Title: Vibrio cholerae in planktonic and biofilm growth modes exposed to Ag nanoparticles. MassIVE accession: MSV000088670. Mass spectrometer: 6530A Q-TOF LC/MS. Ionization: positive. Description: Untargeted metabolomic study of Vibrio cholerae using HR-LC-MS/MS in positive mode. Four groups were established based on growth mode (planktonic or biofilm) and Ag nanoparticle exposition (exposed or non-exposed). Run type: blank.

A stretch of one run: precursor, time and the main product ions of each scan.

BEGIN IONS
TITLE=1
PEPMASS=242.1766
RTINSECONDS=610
202.1079 999
95.0847 644
99.0404 636
62.0573 634
102.0955 479
128.1091 301
161.1297 233
END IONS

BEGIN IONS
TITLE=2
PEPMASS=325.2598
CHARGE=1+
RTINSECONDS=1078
210.1838 999
227.2070 195
222.1873 124
240.1900 77
70.0604 70
175.1446 51
253.2332 49
252.1924 41
85.0683 40
238.1732 31
56.0517 22
END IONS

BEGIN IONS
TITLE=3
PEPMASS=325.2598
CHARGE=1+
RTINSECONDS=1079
210.1870 999
240.1932 231
227.2178 115
70.0680 112
84.0801 72
253.2267 68
99.0750 67
222.1835 62
211.1861 56
109.0974 50
249.1894 47
298.2480 34
238.1802 34
97.0973 25
210.7849 22
END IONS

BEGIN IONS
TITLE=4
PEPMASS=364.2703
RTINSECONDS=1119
210.1825 999
238.1772 256
240.1865 137
222.1803 115
175.1451 99
320.2438 91
209.2063 78
83.0782 52
END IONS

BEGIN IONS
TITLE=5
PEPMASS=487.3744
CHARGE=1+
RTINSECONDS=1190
180.1762 999
226.1804 966
208.1702 897
163.1447 231
124.1035 213
198.1870 202
83.0810 191
95.0809 171
181.1680 163
227.1650 160
107.0826 111
179.0800 90
83.0442 90
99.0805 80
179.1033 71
121.0996 70
84.0810 51
END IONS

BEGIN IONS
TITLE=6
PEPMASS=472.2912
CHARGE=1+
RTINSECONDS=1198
216.1229 999
159.0631 646
258.1683 503
123.1141 482
84.0774 280
102.0880 263
115.0364 223
99.0482 208
201.1107 134
101.0197 95
284.1827 90
81.0684 62
217.1246 60
257.8897 47
55.0137 35
145.0537 32
127.0560 31
87.0437 23
END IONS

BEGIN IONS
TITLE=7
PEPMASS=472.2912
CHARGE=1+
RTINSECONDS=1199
216.1203 999
258.1701 943
159.0649 909
115.0369 600
123.1183 529
101.0250 482
102.0892 390
57.0712 377
145.0426 197
201.1060 169
158.0776 166
128.1033 101
218.1324 99
67.0542 98
202.1140 95
99.0413 82
284.1779 49
END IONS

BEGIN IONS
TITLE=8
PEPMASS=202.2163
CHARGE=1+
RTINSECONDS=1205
202.2161 999
62.0601 144
184.4119 90
END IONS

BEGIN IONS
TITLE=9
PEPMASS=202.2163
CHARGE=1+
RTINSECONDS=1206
57.0680 999
184.2023 470
71.0871 164
71.9262 113
62.0661 94
END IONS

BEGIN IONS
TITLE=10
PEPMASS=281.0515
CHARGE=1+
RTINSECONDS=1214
281.0540 999
265.0214 685
248.9746 126
73.0452 91
266.9989 57
END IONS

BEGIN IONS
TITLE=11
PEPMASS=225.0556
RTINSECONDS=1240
209.0291 999
207.0316 927
191.0029 140
73.0472 121
192.9985 57
192.9730 57
191.9971 42
END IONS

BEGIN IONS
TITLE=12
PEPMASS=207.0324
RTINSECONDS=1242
207.0320 999
190.9967 219
73.0445 104
164.9895 93
158.9841 77
162.9697 62
61.0238 51
END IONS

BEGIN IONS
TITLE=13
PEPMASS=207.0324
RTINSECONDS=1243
207.0287 999
103.0000 162
190.9965 134
132.9136 133
73.0433 108
192.0025 89
133.0201 44
END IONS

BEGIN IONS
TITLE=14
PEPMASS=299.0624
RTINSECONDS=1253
281.0528 999
265.0144 392
70.0719 118
222.9321 62
207.0234 55
248.9775 41
191.0025 39
END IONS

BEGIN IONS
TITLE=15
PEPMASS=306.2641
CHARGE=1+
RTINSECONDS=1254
306.2625 999
214.2128 585
258.2394 375
104.0717 212
58.0642 140
288.2516 52
207.0242 46
END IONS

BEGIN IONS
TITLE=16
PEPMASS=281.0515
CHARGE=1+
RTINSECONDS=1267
281.0491 999
265.0228 919
248.9914 517
207.0304 147
149.0285 100
147.0449 84
73.0416 42
263.0063 35
END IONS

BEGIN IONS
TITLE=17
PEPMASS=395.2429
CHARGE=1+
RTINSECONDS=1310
259.1713 999
203.1070 414
188.0790 117
259.8824 31
83.0520 25
END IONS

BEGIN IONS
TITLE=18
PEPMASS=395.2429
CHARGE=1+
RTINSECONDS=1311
259.1680 999
203.1047 538
57.0678 274
83.0480 194
213.1654 80
143.0829 75
221.1227 74
132.0558 70
175.1059 61
188.0766 43
250.2033 37
165.0617 37
END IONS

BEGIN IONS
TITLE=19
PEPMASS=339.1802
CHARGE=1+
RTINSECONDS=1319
221.1142 999
83.0478 673
101.0618 136
55.0541 114
165.0517 50
END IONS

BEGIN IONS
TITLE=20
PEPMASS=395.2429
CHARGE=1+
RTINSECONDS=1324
259.1631 999
203.1034 539
185.0899 227
188.0833 170
313.1967 121
END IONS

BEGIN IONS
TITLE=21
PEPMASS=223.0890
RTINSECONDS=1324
149.0217 999
207.0343 273
177.0558 120
END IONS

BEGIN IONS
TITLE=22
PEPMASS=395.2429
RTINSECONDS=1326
259.1694 999
73.0258 289
83.0775 212
203.1039 180
188.0773 147
57.0673 56
END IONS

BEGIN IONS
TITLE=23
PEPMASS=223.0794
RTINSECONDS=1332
149.0225 999
207.0300 339
188.9882 106
133.0074 69
177.0611 23
END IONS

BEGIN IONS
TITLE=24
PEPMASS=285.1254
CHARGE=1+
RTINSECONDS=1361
285.1254 999
142.0718 197
175.0118 181
55.0552 92
229.0567 88
267.0041 83
172.1212 79
187.0071 79
187.1686 41
157.0980 39
END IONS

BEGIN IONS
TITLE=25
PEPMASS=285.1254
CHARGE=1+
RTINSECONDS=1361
285.1249 999
59.0386 150
111.1215 141
229.0622 93
57.0676 65
105.0635 56
END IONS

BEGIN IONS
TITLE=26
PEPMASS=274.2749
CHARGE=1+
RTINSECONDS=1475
274.2761 999
71.0797 180
88.0769 172
70.0654 93
256.2570 74
212.2274 32
106.0883 27
END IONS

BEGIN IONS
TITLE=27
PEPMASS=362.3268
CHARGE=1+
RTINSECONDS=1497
256.2633 999
300.2875 693
344.3204 536
58.0678 284
146.1134 240
117.0507 212
102.0939 185
84.0767 148
88.0710 99
256.8016 76
191.8446 62
212.2419 62
END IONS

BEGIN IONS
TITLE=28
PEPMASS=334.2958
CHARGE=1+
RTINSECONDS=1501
334.2957 999
242.2475 455
86.0582 451
286.2791 260
132.0983 126
74.0625 124
57.0684 108
85.1049 82
166.1042 81
89.0568 67
162.1120 59
88.0710 57
83.0808 49
316.2849 41
END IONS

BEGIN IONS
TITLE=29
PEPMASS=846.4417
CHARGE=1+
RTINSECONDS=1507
119.0845 999
135.0804 628
69.0336 136
111.0431 82
107.0825 79
129.0530 36
147.0635 34
85.0294 25
157.0985 23
END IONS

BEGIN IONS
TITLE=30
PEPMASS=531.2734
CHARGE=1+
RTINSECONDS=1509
119.0859 999
91.0523 192
169.0905 131
133.0603 103
107.0788 92
159.1106 88
117.0774 64
263.1296 56
65.0369 40
END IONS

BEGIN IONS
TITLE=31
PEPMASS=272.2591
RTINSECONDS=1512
254.2473 999
272.2610 529
100.0757 311
69.0717 140
212.2334 54
END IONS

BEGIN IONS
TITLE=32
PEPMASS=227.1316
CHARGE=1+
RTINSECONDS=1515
55.0554 999
83.0857 343
111.0807 136
73.0299 106
151.1090 96
107.0844 74
97.0669 65
93.0739 62
55.0121 58
157.0928 51
135.1116 44
53.0387 37
153.1230 30
155.1189 30
151.1480 25
END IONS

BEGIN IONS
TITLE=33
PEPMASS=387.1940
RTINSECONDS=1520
175.0161 999
331.1230 466
275.0661 274
57.0660 141
147.1177 117
231.0682 96
71.0510 55
227.0359 47
55.0550 45
129.0643 40
283.1090 40
181.0309 32
177.1831 30
232.1179 26
END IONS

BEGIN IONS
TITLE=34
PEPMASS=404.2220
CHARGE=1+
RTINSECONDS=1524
175.0146 999
331.1264 528
275.0567 154
83.0446 126
283.1123 85
133.0851 77
331.8247 44
129.0706 39
71.0502 34
227.1831 28
END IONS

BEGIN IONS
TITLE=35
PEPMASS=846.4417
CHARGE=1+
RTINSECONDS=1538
119.0848 999
135.0797 413
107.0845 140
69.0325 62
133.0550 45
91.0507 40
106.0722 39
99.0437 35
61.0276 30
103.0525 29
57.0688 25
83.0469 23
105.0660 23
END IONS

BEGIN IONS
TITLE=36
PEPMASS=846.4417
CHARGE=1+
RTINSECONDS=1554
119.0854 999
135.0773 321
107.0842 182
69.0321 113
85.0274 75
91.0517 65
71.0442 35
133.0556 34
57.0370 30
69.0586 26
83.0469 24
129.0548 21
END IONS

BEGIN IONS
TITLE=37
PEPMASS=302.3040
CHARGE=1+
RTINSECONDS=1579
302.3062 999
55.0547 255
284.2878 211
240.2618 208
88.0725 149
163.0846 85
111.0713 50
END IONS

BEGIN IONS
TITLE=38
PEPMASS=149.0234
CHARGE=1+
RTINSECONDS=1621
149.0251 999
121.0260 454
93.0309 183
END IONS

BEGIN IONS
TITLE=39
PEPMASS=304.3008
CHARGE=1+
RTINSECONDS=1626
212.2342 999
304.3023 869
91.0528 804
58.0672 542
121.0107 139
213.2361 84
57.0649 63
204.0922 36
END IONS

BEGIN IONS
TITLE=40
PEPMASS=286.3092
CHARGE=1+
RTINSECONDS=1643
286.3091 999
95.0845 322
58.0680 137
57.0700 109
71.0901 75
268.3108 70
62.0568 51
55.0514 32
END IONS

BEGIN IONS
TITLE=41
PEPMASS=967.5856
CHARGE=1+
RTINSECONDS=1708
581.2388 999
393.0883 840
525.1774 761
337.0261 710
469.1179 322
239.0453 174
57.0697 162
147.1196 119
133.0945 98
83.0486 96
189.1555 59
413.0464 55
163.0078 55
283.1164 53
313.2668 50
526.1857 46
151.0121 45
141.0690 41
END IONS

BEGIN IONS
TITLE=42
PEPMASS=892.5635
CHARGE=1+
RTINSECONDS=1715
525.1780 999
581.2448 796
337.0247 789
393.0847 659
256.2619 566
469.1201 234
57.0701 198
239.0466 156
147.1124 154
83.0469 133
295.1082 76
413.0520 41
582.2405 40
338.0335 37
638.3240 35
471.5275 34
637.2916 34
189.1702 34
END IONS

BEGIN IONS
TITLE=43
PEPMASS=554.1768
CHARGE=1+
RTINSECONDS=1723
73.0475 999
207.0310 960
266.9987 841
281.0512 435
223.0617 273
355.0710 127
265.0190 71
248.9856 59
250.9687 54
190.9956 52
74.0431 45
267.9997 33
266.0070 28
332.3041 28
60.0552 28
149.0442 23
266.8640 21
END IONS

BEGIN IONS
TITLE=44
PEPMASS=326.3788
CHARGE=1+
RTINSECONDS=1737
326.3802 999
186.2191 136
57.0694 100
58.0636 38
71.0749 32
184.2095 24
79.0501 12
END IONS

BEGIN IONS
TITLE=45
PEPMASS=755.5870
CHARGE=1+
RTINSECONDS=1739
362.1869 999
306.1274 681
418.2542 188
250.0619 105
474.3031 75
57.0690 52
51.0217 35
184.0735 31
109.1052 27
307.1220 23
362.4200 20
END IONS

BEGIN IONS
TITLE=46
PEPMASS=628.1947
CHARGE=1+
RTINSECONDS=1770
266.9969 999
73.0473 831
281.0497 486
207.0343 306
341.0210 262
223.0628 195
147.0630 176
355.0685 119
149.0419 85
248.9882 51
250.9566 48
339.0373 40
250.0451 27
265.0123 23
324.9735 23
88.9502 22
END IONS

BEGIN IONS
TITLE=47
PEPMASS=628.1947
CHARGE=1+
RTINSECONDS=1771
73.0462 999
266.9963 593
207.0322 578
281.0488 428
355.0702 345
223.0621 156
147.0641 130
341.0150 93
149.0447 93
250.9606 32
339.0391 29
221.0792 27
END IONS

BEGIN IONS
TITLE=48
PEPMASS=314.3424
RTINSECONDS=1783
314.3442 999
83.0822 212
71.0839 125
85.5747 42
END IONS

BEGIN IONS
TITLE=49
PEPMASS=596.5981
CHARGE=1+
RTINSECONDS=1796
312.3260 999
311.2970 480
102.0906 336
330.3388 259
283.2578 214
340.3607 197
88.0734 192
189.1559 61
331.2905 34
END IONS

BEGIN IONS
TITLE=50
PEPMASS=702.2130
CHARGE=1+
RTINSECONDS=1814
281.0530 999
73.0470 951
266.9923 900
207.0311 696
341.0147 607
265.0180 314
324.9828 269
147.0662 198
248.9905 182
190.9959 165
355.0689 141
341.2968 119
224.0624 107
326.9481 89
223.0631 87
224.8628 50
342.0960 43
END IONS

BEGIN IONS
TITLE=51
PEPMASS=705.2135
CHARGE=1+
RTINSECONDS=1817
266.9980 999
73.0461 694
281.0537 369
283.0470 263
269.0011 242
251.9717 203
344.0186 180
74.0446 179
225.0632 165
282.0537 148
148.0696 147
250.9732 139
268.0022 138
209.0296 129
207.0228 115
248.9730 115
221.0886 86
249.9896 75
END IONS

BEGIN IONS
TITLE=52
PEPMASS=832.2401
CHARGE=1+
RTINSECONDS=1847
73.0455 999
267.0007 498
326.9730 303
221.0817 282
265.0172 260
281.0575 239
341.0019 189
355.0633 109
282.0412 57
399.0117 53
END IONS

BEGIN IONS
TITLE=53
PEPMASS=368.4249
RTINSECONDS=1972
85.0981 999
71.0858 929
85.1260 309
END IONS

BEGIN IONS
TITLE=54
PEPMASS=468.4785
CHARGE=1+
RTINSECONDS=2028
212.2338 999
283.2639 419
284.2702 343
230.2437 304
202.2058 180
62.0536 167
69.0661 92
57.0642 80
71.0844 78
249.9736 53
END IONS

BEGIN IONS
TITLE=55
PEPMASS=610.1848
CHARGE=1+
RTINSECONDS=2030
221.0847 999
73.0465 764
266.9980 660
281.0471 567
147.0541 407
355.0685 216
400.9725 171
222.9779 129
57.0668 126
207.0262 121
81.0618 113
265.0151 85
355.3627 72
END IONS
